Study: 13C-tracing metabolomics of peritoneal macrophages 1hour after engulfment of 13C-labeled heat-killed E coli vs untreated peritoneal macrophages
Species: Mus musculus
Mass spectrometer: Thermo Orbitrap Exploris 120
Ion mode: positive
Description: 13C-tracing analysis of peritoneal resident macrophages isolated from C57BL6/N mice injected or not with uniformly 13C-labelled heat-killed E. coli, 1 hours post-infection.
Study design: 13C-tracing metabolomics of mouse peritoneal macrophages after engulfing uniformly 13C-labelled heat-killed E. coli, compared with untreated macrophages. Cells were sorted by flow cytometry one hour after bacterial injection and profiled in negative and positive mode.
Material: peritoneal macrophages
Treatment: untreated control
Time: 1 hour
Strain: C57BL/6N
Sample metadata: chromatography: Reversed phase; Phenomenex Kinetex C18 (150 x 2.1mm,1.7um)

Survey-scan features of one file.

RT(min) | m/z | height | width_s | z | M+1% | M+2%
3.78 | 150.996 | 5.7e5 | 8 | - | - | -
3.78 | 407.346 | 5.6e5 | 2 | - | - | -
3.78 | 386.732 | 5.5e5 | 6 | - | - | -
3.78 | 446.237 | 3.3e5 | 6 | - | - | -
3.78 | 443.256 | 8.4e5 | 4 | 2 | 60 | -
3.78 | 432.764 | 7.6e5 | 4 | 2 | 44 | -
3.78 | 378.243 | 7.1e5 | 4 | - | - | -
3.78 | 398.766 | 7.1e5 | 2 | - | - | -
3.78 | 98.016 | 6.7e5 | 2 | - | - | -
3.78 | 129.979 | 6.2e5 | 8 | - | - | -
3.78 | 408.727 | 5.8e5 | 5 | - | - | -
3.78 | 128.951 | 4.5e5 | 6 | - | - | -
3.78 | 390.229 | 4.1e5 | 3 | - | - | -
3.78 | 401.274 | 4.1e5 | 4 | - | - | -
3.78 | 401.747 | 3.2e5 | 6 | - | - | -
3.79 | 154.993 | 8.5e5 | 2 | - | - | -
3.79 | 155.987 | 5.8e5 | 5 | - | - | -
3.79 | 203.022 | 5.6e5 | 5 | - | - | -
3.79 | 379.752 | 4.8e5 | 2 | - | - | -
3.79 | 491.758 | 4.0e5 | 4 | - | - | -
3.79 | 433.735 | 4.0e5 | 5 | 2 | 71 | -
3.79 | 446.743 | 3.7e5 | 5 | - | - | -
3.79 | 484.268 | 2.9e5 | 3 | 2 | 80 | -
3.79 | 272.914 | 2.5e5 | 2 | - | - | -
3.79 | 142.959 | 9.4e5 | 7 | - | - | -
3.79 | 137.987 | 8.1e5 | 7 | - | - | -
3.79 | 445.735 | 6.9e5 | 5 | - | - | -
3.79 | 432.257 | 4.2e5 | 6 | - | - | -
3.79 | 67.996 | 3.9e5 | 5 | - | - | -
3.79 | 422.237 | 3.1e5 | 4 | - | - | -
3.79 | 311.134 | 3.0e5 | 4 | - | - | -
3.79 | 164.994 | 2.3e5 | 3 | - | - | -
3.79 | 72.937 | 2.1e5 | 3 | - | - | -
3.80 | 471.246 | 1.1e6 | 4 | 2 | 55 | -
3.80 | 422.743 | 8.4e5 | 4 | 2 | 42 | -
3.80 | 359.819 | 7.4e5 | 5 | - | - | -
3.80 | 213.946 | 7.3e5 | 5 | - | - | -
3.80 | 450.228 | 6.0e5 | 5 | - | - | -
3.80 | 119.514 | 4.9e5 | 8 | - | - | -
3.80 | 400.772 | 4.5e5 | 3 | - | - | -
3.80 | 234.460 | 3.5e5 | 4 | - | - | -
3.80 | 505.749 | 3.3e5 | 2 | - | - | -
3.80 | 405.824 | 2.7e5 | 4 | - | - | -
3.80 | 89.002 | 2.7e5 | 2 | - | - | -
3.80 | 387.234 | 2.6e5 | 3 | - | - | -
3.80 | 105.016 | 9.0e5 | 8 | - | - | -
3.80 | 183.982 | 7.6e5 | 6 | - | - | -
3.80 | 246.862 | 6.7e5 | 5 | - | - | -
3.80 | 97.969 | 6.5e5 | 5 | - | - | -
3.80 | 303.904 | 6.5e5 | 4 | - | - | -
3.80 | 107.518 | 6.2e5 | 7 | - | - | -
3.80 | 163.984 | 5.9e5 | 4 | - | - | -
3.80 | 429.715 | 4.7e5 | 4 | - | - | -
3.80 | 498.205 | 4.6e5 | 3 | - | - | -
3.80 | 177.979 | 4.5e5 | 4 | - | - | -
3.80 | 184.989 | 4.3e5 | 4 | - | - | -
3.80 | 100.932 | 3.3e5 | 3 | - | - | -
3.80 | 364.798 | 2.5e5 | 6 | - | - | -
3.81 | 200.000 | 9.1e5 | 8 | - | - | -
3.81 | 157.974 | 7.8e5 | 6 | - | - | -
3.81 | 129.536 | 6.9e5 | 7 | - | - | -
3.81 | 206.020 | 6.5e5 | 5 | - | - | -
3.81 | 98.016 | 6.1e5 | 2 | - | - | -
3.81 | 172.977 | 5.7e5 | 10 | - | - | -
3.81 | 160.970 | 3.5e5 | 6 | - | - | -
3.81 | 115.979 | 3.0e5 | 3 | - | - | -
3.81 | 157.006 | 2.9e5 | 5 | - | - | -
3.81 | 526.314 | 1.8e5 | 2 | - | - | -
3.81 | 112.528 | 1.1e6 | 6 | - | - | -
3.81 | 139.041 | 5.4e5 | 7 | - | - | -
3.81 | 196.994 | 3.9e5 | 6 | - | - | -
3.81 | 129.524 | 2.5e5 | 4 | - | - | -
3.81 | 205.014 | 2.1e5 | 2 | - | - | -
3.81 | 137.000 | 1.9e5 | 2 | - | - | -
3.82 | 169.977 | 9.9e5 | 5 | - | - | -
3.82 | 117.530 | 7.0e5 | 5 | - | - | -
3.82 | 277.860 | 5.3e5 | 2 | - | - | -
3.82 | 96.515 | 4.2e5 | 5 | - | - | -
3.82 | 94.547 | 3.5e5 | 2 | - | - | -
3.82 | 234.957 | 2.8e5 | 11 | - | - | -
3.82 | 401.762 | 2.6e5 | 2 | - | - | -
3.82 | 177.981 | 2.5e5 | 5 | - | - | -
3.82 | 272.902 | 2.0e5 | 4 | - | - | -
3.82 | 221.994 | 1.8e5 | 3 | - | - | -
3.82 | 174.953 | 1.2e6 | 4 | - | - | -
3.82 | 119.029 | 9.3e5 | 5 | - | - | -
3.82 | 107.020 | 7.2e5 | 7 | - | - | -
3.82 | 288.892 | 6.3e5 | 6 | - | - | -
3.82 | 201.976 | 6.3e5 | 1 | - | - | -
3.82 | 105.520 | 4.7e5 | 3 | - | - | -
3.82 | 122.964 | 4.6e5 | 7 | - | - | -
3.82 | 320.883 | 4.5e5 | 3 | - | - | -
3.82 | 213.983 | 4.4e5 | 3 | - | - | -
3.82 | 72.937 | 3.5e5 | 4 | - | - | -
3.82 | 295.871 | 3.1e5 | 4 | - | - | -
3.82 | 306.902 | 3.0e5 | 1 | - | - | -
3.82 | 160.984 | 2.9e5 | 4 | - | - | -
3.82 | 470.740 | 2.7e5 | 2 | - | - | -
3.82 | 215.980 | 2.7e5 | 2 | - | - | -
3.82 | 502.178 | 2.3e5 | 2 | - | - | -
3.82 | 170.961 | 2.3e5 | 4 | - | - | -
3.82 | 142.967 | 2.0e5 | 2 | - | - | -
3.82 | 326.937 | 1.9e5 | 3 | - | - | -
3.82 | 89.002 | 1.4e5 | 2 | - | - | -
3.83 | 172.006 | 1.0e6 | 6 | - | - | -
3.83 | 299.913 | 5.2e5 | 2 | - | - | -
3.83 | 259.894 | 4.5e5 | 4 | - | - | -
3.83 | 127.972 | 4.1e5 | 6 | - | - | -
3.83 | 264.873 | 3.7e5 | 5 | - | - | -
3.83 | 154.486 | 2.9e5 | 4 | - | - | -
3.83 | 304.892 | 2.4e5 | 4 | - | - | -
3.83 | 280.915 | 2.3e5 | 2 | - | - | -
3.83 | 161.995 | 1.8e5 | 4 | - | - | -
3.83 | 149.988 | 1.2e6 | 2 | - | - | -
3.83 | 125.530 | 9.6e5 | 8 | - | - | -
3.83 | 182.990 | 9.2e5 | 7 | - | - | -
3.83 | 165.983 | 7.4e5 | 7 | - | - | -
3.83 | 143.959 | 6.0e5 | 4 | - | - | -
3.83 | 241.884 | 5.6e5 | 2 | - | - | -
3.83 | 77.001 | 4.1e5 | 4 | - | - | -
3.83 | 117.026 | 2.9e5 | 3 | - | - | -
3.83 | 163.491 | 2.9e5 | 4 | - | - | -
3.83 | 193.504 | 2.7e5 | 7 | - | - | -
3.83 | 115.527 | 2.4e5 | 4 | - | - | -
3.83 | 396.903 | 6.7e5 | 2 | - | - | -
3.83 | 140.951 | 5.5e5 | 7 | - | - | -
3.83 | 96.961 | 4.3e5 | 5 | - | - | -
3.83 | 119.516 | 3.7e5 | 6 | - | - | -
3.83 | 289.893 | 2.3e5 | 3 | - | - | -
3.83 | 74.097 | 2.2e5 | 4 | - | - | -
3.83 | 153.959 | 2.2e5 | 2 | - | - | -
3.83 | 224.992 | 2.2e5 | 4 | - | - | -
3.83 | 179.991 | 1.8e5 | 2 | - | - | -
3.84 | 178.991 | 1.0e6 | 13 | - | - | -
3.84 | 98.016 | 8.9e5 | 3 | - | - | -
3.84 | 300.921 | 4.2e5 | 5 | - | - | -
3.84 | 117.025 | 3.9e5 | 6 | - | - | -
3.84 | 96.011 | 3.5e5 | 7 | - | - | -
3.84 | 155.975 | 3.1e5 | 7 | - | - | -
3.84 | 249.957 | 2.9e5 | 4 | - | - | -
3.84 | 109.516 | 2.6e5 | 2 | - | - | -
3.84 | 124.978 | 2.4e5 | 3 | - | - | -
3.84 | 316.891 | 2.4e5 | 2 | - | - | -
3.84 | 114.961 | 2.0e5 | 4 | - | - | -
3.84 | 118.017 | 2.0e5 | 3 | - | - | -
3.84 | 276.897 | 1.8e5 | 4 | - | - | -
3.84 | 357.824 | 1.7e5 | 2 | - | - | -
3.84 | 90.005 | 1.0e6 | 7 | - | - | -
3.84 | 161.494 | 5.3e5 | 6 | - | - | -
3.84 | 191.001 | 4.4e5 | 4 | - | - | -
3.84 | 154.979 | 2.4e5 | 7 | - | - | -
3.84 | 536.166 | 2.1e5 | 4 | - | - | -
3.84 | 111.541 | 1.8e5 | 3 | - | - | -
3.84 | 467.747 | 1.5e5 | 3 | - | - | -
3.84 | 481.982 | 1.3e5 | 6 | - | - | -
3.85 | 222.951 | 2.3e5 | 3 | - | - | -
3.85 | 126.030 | 2.0e5 | 3 | - | - | -
3.85 | 250.973 | 1.4e5 | 4 | - | - | -
3.85 | 310.162 | 7.5e5 | 5 | 2 | 35 | -
3.85 | 168.999 | 6.7e5 | 7 | - | - | -
3.85 | 181.996 | 5.1e5 | 7 | - | - | -
3.85 | 156.994 | 1.8e5 | 4 | - | - | -
3.86 | 149.988 | 1.0e6 | 2 | - | - | -
3.86 | 524.371 | 6.3e5 | 6 | 1 | 33 | -
3.86 | 125.964 | 5.1e5 | 10 | - | - | -
3.86 | 154.995 | 4.4e5 | 2 | - | - | -
3.86 | 329.919 | 3.7e5 | 2 | - | - | -
3.86 | 69.495 | 2.2e5 | 2 | - | - | -
3.86 | 291.885 | 2.1e5 | 3 | - | - | -
3.86 | 147.971 | 1.9e5 | 6 | - | - | -
3.86 | 166.004 | 1.9e5 | 2 | - | - | -
3.86 | 121.966 | 1.7e5 | 4 | - | - | -
3.86 | 169.997 | 1.6e5 | 3 | - | - | -
3.86 | 318.908 | 1.5e5 | 4 | - | - | -
3.86 | 89.003 | 1.4e5 | 4 | - | - | -
3.86 | 138.480 | 9.1e5 | 5 | - | - | -
3.86 | 426.218 | 1.9e5 | 2 | - | - | -
3.86 | 193.989 | 1.7e5 | 4 | - | - | -
3.86 | 142.967 | 1.5e5 | 4 | - | - | -
3.87 | 163.991 | 1.2e6 | 1 | - | - | -
3.87 | 290.913 | 2.4e5 | 6 | - | - | -
3.87 | 330.675 | 1.9e5 | 3 | - | - | -
3.87 | 139.018 | 1.7e5 | 14 | - | - | -
3.87 | 336.803 | 1.6e5 | 2 | - | - | -
3.87 | 115.979 | 1.4e5 | 3 | - | - | -
3.87 | 316.891 | 1.2e5 | 3 | - | - | -
3.87 | 99.015 | 1.2e5 | 2 | - | - | -
3.87 | 182.981 | 3.4e5 | 3 | - | - | -
3.87 | 272.914 | 2.5e5 | 4 | - | - | -
3.87 | 113.519 | 2.0e5 | 2 | - | - | -
3.87 | 143.963 | 1.9e5 | 4 | - | - | -
3.87 | 237.020 | 1.3e5 | 2 | - | - | -
3.87 | 174.957 | 1.2e5 | 16 | - | - | -
3.88 | 141.955 | 1.3e5 | 1 | - | - | -
3.88 | 166.991 | 4.1e5 | 7 | - | - | -
3.88 | 247.943 | 3.4e5 | 11 | - | - | -
3.88 | 102.533 | 9.7e4 | 6 | - | - | -
3.88 | 91.505 | 7.2e5 | 3 | - | - | -
3.88 | 137.964 | 1.3e5 | 3 | - | - | -
3.88 | 404.817 | 1.2e5 | 4 | - | - | -
3.88 | 202.509 | 9.7e4 | 4 | - | - | -
3.88 | 121.023 | 9.6e4 | 2 | - | - | -
3.89 | 486.961 | 1.2e5 | 4 | - | - | -
3.89 | 154.995 | 1.2e5 | 2 | - | - | -
3.89 | 344.215 | 9.2e4 | 3 | - | - | -
3.89 | 169.046 | 7.6e4 | 3 | - | - | -
3.89 | 173.030 | 2.8e5 | 14 | - | - | -
3.89 | 94.547 | 1.7e5 | 3 | - | - | -
3.89 | 360.125 | 1.0e5 | 3 | - | - | -
3.89 | 287.894 | 8.2e4 | 2 | - | - | -
3.90 | 98.016 | 3.1e5 | 2 | - | - | -
3.90 | 536.166 | 1.0e5 | 5 | - | - | -
3.91 | 123.040 | 1.8e5 | 21 | - | - | -
3.91 | 99.516 | 1.4e5 | 2 | - | - | -
3.91 | 383.331 | 9.8e4 | 12 | - | - | -
3.91 | 331.916 | 9.3e4 | 6 | - | - | -
3.91 | 233.470 | 8.7e4 | 4 | - | - | -
3.91 | 108.523 | 7.6e4 | 3 | - | - | -
3.91 | 129.525 | 7.2e4 | 5 | - | - | -
3.91 | 228.007 | 6.2e4 | 2 | - | - | -
3.91 | 238.463 | 1.2e5 | 5 | - | - | -
3.92 | 235.960 | 1.6e5 | 8 | - | - | -
3.92 | 78.999 | 1.1e5 | 5 | - | - | -
3.92 | 132.004 | 1.0e5 | 15 | - | - | -
3.92 | 89.003 | 1.0e5 | 2 | - | - | -
3.92 | 252.973 | 7.6e4 | 8 | - | - | -
3.92 | 163.965 | 7.6e4 | 2 | - | - | -
3.92 | 120.526 | 1.1e5 | 4 | - | - | -
3.92 | 185.023 | 1.0e5 | 4 | - | - | -
3.92 | 154.993 | 3.0e5 | 2 | - | - | -
3.92 | 89.010 | 2.9e5 | 1 | - | - | -
3.92 | 329.919 | 1.0e5 | 2 | - | - | -
3.92 | 99.015 | 8.5e4 | 2 | - | - | -
3.92 | 289.927 | 8.0e4 | 5 | - | - | -
3.92 | 126.988 | 7.9e4 | 3 | - | - | -
3.93 | 176.013 | 2.9e5 | 19 | - | - | -
3.93 | 138.495 | 8.7e4 | 5 | - | - | -
3.93 | 215.980 | 7.1e4 | 4 | - | - | -
3.93 | 93.004 | 8.8e4 | 4 | - | - | -
3.93 | 113.519 | 8.3e4 | 4 | - | - | -
3.93 | 224.465 | 6.6e4 | 6 | - | - | -
3.94 | 176.953 | 6.4e4 | 3 | - | - | -
3.94 | 168.484 | 6.3e4 | 7 | - | - | -
3.94 | 185.997 | 6.1e4 | 5 | - | - | -
3.94 | 149.988 | 3.3e5 | 5 | - | - | -
3.95 | 175.012 | 1.2e5 | 7 | - | - | -
3.95 | 131.023 | 8.3e4 | 3 | - | - | -
3.95 | 179.493 | 7.1e4 | 2 | - | - | -
3.95 | 318.908 | 6.8e4 | 2 | - | - | -
3.95 | 154.995 | 1.1e5 | 2 | - | - | -
3.95 | 110.028 | 5.9e4 | 4 | - | - | -
3.96 | 158.003 | 1.1e6 | 14 | - | - | -
3.96 | 119.528 | 1.1e5 | 8 | - | - | -
3.96 | 105.520 | 9.7e4 | 2 | - | - | -
3.96 | 135.970 | 7.8e4 | 6 | - | - | -
3.96 | 171.034 | 5.7e4 | 12 | - | - | -
3.96 | 296.966 | 5.6e4 | 6 | - | - | -
3.96 | 163.491 | 1.1e5 | 3 | - | - | -
3.96 | 92.504 | 7.0e4 | 4 | - | - | -
3.97 | 98.016 | 1.6e5 | 3 | - | - | -
3.97 | 176.010 | 6.4e4 | 5 | - | - | -
3.97 | 77.999 | 1.1e6 | 1 | - | - | -
3.97 | 90.507 | 9.6e5 | 1 | - | - | -
3.97 | 346.009 | 2.4e5 | 17 | - | - | -
3.97 | 97.992 | 1.1e5 | 8 | - | - | -
3.97 | 182.980 | 6.1e4 | 6 | - | - | -
3.97 | 120.026 | 9.9e4 | 4 | - | - | -
3.97 | 82.022 | 8.7e4 | 5 | - | - | -
3.97 | 161.050 | 6.8e4 | 15 | - | - | -
3.98 | 90.507 | 1.0e6 | 4 | - | - | -
3.98 | 94.547 | 1.1e5 | 2 | - | - | -
3.98 | 101.012 | 8.7e4 | 1 | - | - | -
3.99 | 100.510 | 1.1e6 | 4 | - | - | -
3.99 | 100.014 | 2.4e5 | 3 | - | - | -
4.00 | 110.523 | 1.2e5 | 2 | - | - | -
4.00 | 197.992 | 7.8e4 | 19 | - | - | -
4.00 | 171.993 | 5.9e5 | 5 | - | - | -
4.01 | 186.956 | 8.4e5 | 6 | 1 | 5 | -
4.02 | 118.528 | 1.1e6 | 2 | - | - | -
4.02 | 90.009 | 1.0e6 | 5 | - | - | -
4.02 | 94.546 | 1.8e5 | 1 | - | - | -
4.02 | 101.012 | 7.2e4 | 4 | - | - | -
4.03 | 294.863 | 9.6e4 | 17 | - | - | -
4.03 | 98.016 | 7.0e4 | 2 | - | - | -
4.03 | 303.884 | 6.9e4 | 15 | - | - | -
4.04 | 172.956 | 8.9e5 | 2 | - | - | -
4.04 | 68.994 | 5.0e5 | 1 | - | - | -
4.04 | 118.528 | 8.1e5 | 2 | - | - | -
4.04 | 125.986 | 5.6e5 | 5 | - | - | -
4.05 | 186.956 | 1.0e6 | 2 | - | - | -
4.05 | 119.029 | 6.7e4 | 1 | - | - | -
4.06 | 156.991 | 4.7e5 | 2 | - | - | -
4.06 | 181.996 | 1.1e5 | 6 | - | - | -
4.06 | 68.993 | 4.3e5 | 1 | - | - | -
4.06 | 149.956 | 6.7e4 | 1 | - | - | -
4.06 | 101.012 | 6.4e4 | 4 | - | - | -
4.07 | 217.998 | 1.5e5 | 15 | - | - | -
4.07 | 159.962 | 9.0e4 | 19 | - | - | -
4.08 | 97.515 | 1.1e6 | 3 | - | - | -
4.08 | 201.008 | 9.6e4 | 22 | - | - | -
4.08 | 190.993 | 9.0e4 | 23 | - | - | -
4.08 | 174.977 | 6.0e4 | 19 | - | - | -
4.08 | 68.994 | 4.1e5 | 4 | - | - | -
4.08 | 91.505 | 1.9e5 | 2 | - | - | -
4.08 | 227.983 | 1.7e5 | 17 | - | - | -
4.08 | 119.029 | 5.7e4 | 1 | - | - | -
4.09 | 186.956 | 1.0e6 | 8 | - | - | -
4.09 | 171.993 | 7.8e5 | 23 | - | - | -
4.09 | 82.022 | 1.0e5 | 4 | - | - | -
4.09 | 200.991 | 6.2e4 | 13 | - | - | -
4.10 | 195.993 | 5.3e5 | 9 | - | - | -
4.10 | 156.991 | 3.7e5 | 5 | - | - | -
4.10 | 199.988 | 1.1e6 | 8 | - | - | -
4.10 | 122.547 | 2.4e5 | 7 | - | - | -
4.12 | 100.510 | 8.1e5 | 4 | - | - | -
4.12 | 167.013 | 4.4e5 | 1 | - | - | -
4.12 | 115.964 | 3.9e5 | 1 | - | - | -
4.13 | 176.972 | 8.3e5 | 41 | - | - | -
4.13 | 109.023 | 7.6e5 | 6 | - | - | -
4.14 | 94.547 | 8.6e4 | 2 | - | - | -
4.14 | 190.004 | 5.7e4 | 16 | - | - | -
4.14 | 94.546 | 1.2e5 | 6 | - | - | -
4.15 | 176.013 | 1.8e5 | 4 | - | - | -
4.16 | 83.038 | 1.2e5 | 4 | - | - | -
4.17 | 77.999 | 3.8e5 | 9 | - | - | -
4.19 | 94.546 | 1.0e5 | 6 | - | - | -
4.21 | 186.956 | 8.5e5 | 9 | - | - | -
4.21 | 83.038 | 1.5e5 | 3 | - | - | -
4.22 | 156.991 | 2.1e5 | 2 | - | - | -
4.23 | 202.078 | 1.2e6 | 4 | - | - | -
4.23 | 109.023 | 3.7e5 | 9 | - | - | -
4.24 | 195.993 | 3.3e5 | 14 | - | - | -
4.26 | 156.991 | 1.8e5 | 12 | - | - | -
4.27 | 202.078 | 1.2e6 | 2 | - | - | -
4.27 | 115.964 | 2.2e5 | 15 | - | - | -
4.28 | 97.515 | 5.5e5 | 21 | - | - | -
4.29 | 202.078 | 1.2e6 | 1 | - | - | -
4.29 | 100.510 | 6.0e5 | 22 | - | - | -
4.29 | 91.028 | 2.4e5 | 62 | - | - | -
4.32 | 202.078 | 1.2e6 | 3 | - | - | -
4.34 | 186.956 | 6.4e5 | 1 | - | - | -
4.36 | 202.078 | 1.2e6 | 5 | - | - | -
4.37 | 186.956 | 6.7e5 | 5 | - | - | -
4.37 | 182.985 | 9.8e5 | 18 | - | - | -
4.39 | 90.009 | 1.7e5 | 14 | - | - | -
4.43 | 82.537 | 1.2e6 | 3 | - | - | -
4.44 | 83.038 | 1.2e5 | 2 | - | - | -
4.46 | 202.078 | 1.1e6 | 4 | - | - | -
4.47 | 83.038 | 1.1e5 | 4 | - | - | -
4.49 | 82.537 | 1.1e6 | 2 | - | - | -
4.53 | 82.537 | 1.1e6 | 2 | - | - | -
4.54 | 202.078 | 1.2e6 | 9 | - | - | -
4.56 | 186.956 | 6.4e5 | 14 | - | - | -
4.56 | 83.038 | 1.0e5 | 3 | - | - | -
4.60 | 83.038 | 1.3e5 | 6 | - | - | -
4.60 | 82.537 | 1.2e6 | 4 | - | - | -
4.61 | 81.521 | 1.2e6 | 4 | - | - | -
4.63 | 100.510 | 5.2e5 | 2 | - | - | -
4.66 | 110.020 | 1.0e6 | 2 | - | - | -
4.66 | 102.034 | 7.6e5 | 5 | - | - | -
4.66 | 94.045 | 4.2e5 | 18 | - | - | -
4.67 | 186.956 | 6.2e5 | 3 | - | - | -
4.68 | 202.078 | 1.1e6 | 2 | - | - | -
4.68 | 111.020 | 7.7e5 | 16 | - | - | -
4.68 | 90.009 | 1.1e5 | 6 | - | - | -
4.68 | 100.510 | 4.9e5 | 3 | - | - | -
4.69 | 82.537 | 1.2e6 | 4 | - | - | -
4.69 | 202.078 | 1.1e6 | 3 | - | - | -
4.69 | 158.003 | 4.7e5 | 3 | - | - | -
4.71 | 182.985 | 6.4e5 | 2 | - | - | -
4.72 | 158.003 | 4.7e5 | 2 | - | - | -
4.73 | 81.521 | 1.2e6 | 1 | - | - | -
4.74 | 81.521 | 1.1e6 | 1 | - | - | -
4.74 | 110.522 | 8.2e4 | 2 | - | - | -
4.75 | 81.521 | 1.2e6 | 1 | - | - | -
4.75 | 90.009 | 1.0e5 | 5 | - | - | -
4.75 | 83.038 | 9.1e4 | 2 | - | - | -
4.77 | 202.078 | 1.1e6 | 4 | - | - | -
4.78 | 100.510 | 5.1e5 | 5 | - | - | -
4.78 | 83.038 | 1.1e5 | 2 | - | - | -
4.78 | 81.521 | 1.2e6 | 2 | - | - | -
4.80 | 81.521 | 1.2e6 | 1 | - | - | -
4.80 | 110.522 | 7.9e4 | 3 | - | - | -
4.80 | 79.018 | 9.9e5 | 3 | - | - | -
4.81 | 83.038 | 1.0e5 | 2 | - | - | -
4.81 | 99.512 | 1.2e6 | 5 | - | - | -
4.81 | 81.521 | 1.2e6 | 2 | - | - | -
4.81 | 110.522 | 7.0e4 | 3 | - | - | -
4.82 | 100.510 | 4.9e5 | 9 | - | - | -
4.83 | 90.009 | 7.8e4 | 9 | - | - | -
4.84 | 202.078 | 1.1e6 | 5 | - | - | -
4.86 | 83.038 | 1.2e5 | 4 | - | - | -
4.87 | 99.512 | 1.2e6 | 4 | - | - | -
4.88 | 79.018 | 1.0e6 | 6 | - | - | -
4.89 | 83.038 | 1.2e5 | 8 | - | - | -
4.89 | 110.522 | 6.8e4 | 4 | - | - | -
4.91 | 82.537 | 1.2e6 | 2 | - | - | -
4.92 | 81.521 | 1.2e6 | 2 | - | - | -
4.94 | 84.081 | 5.4e5 | 25 | - | - | -
4.94 | 81.521 | 1.2e6 | 1 | - | - | -
4.94 | 202.078 | 1.1e6 | 5 | - | - | -
4.95 | 111.020 | 5.8e5 | 2 | - | - | -
4.97 | 110.522 | 6.3e4 | 2 | - | - | -
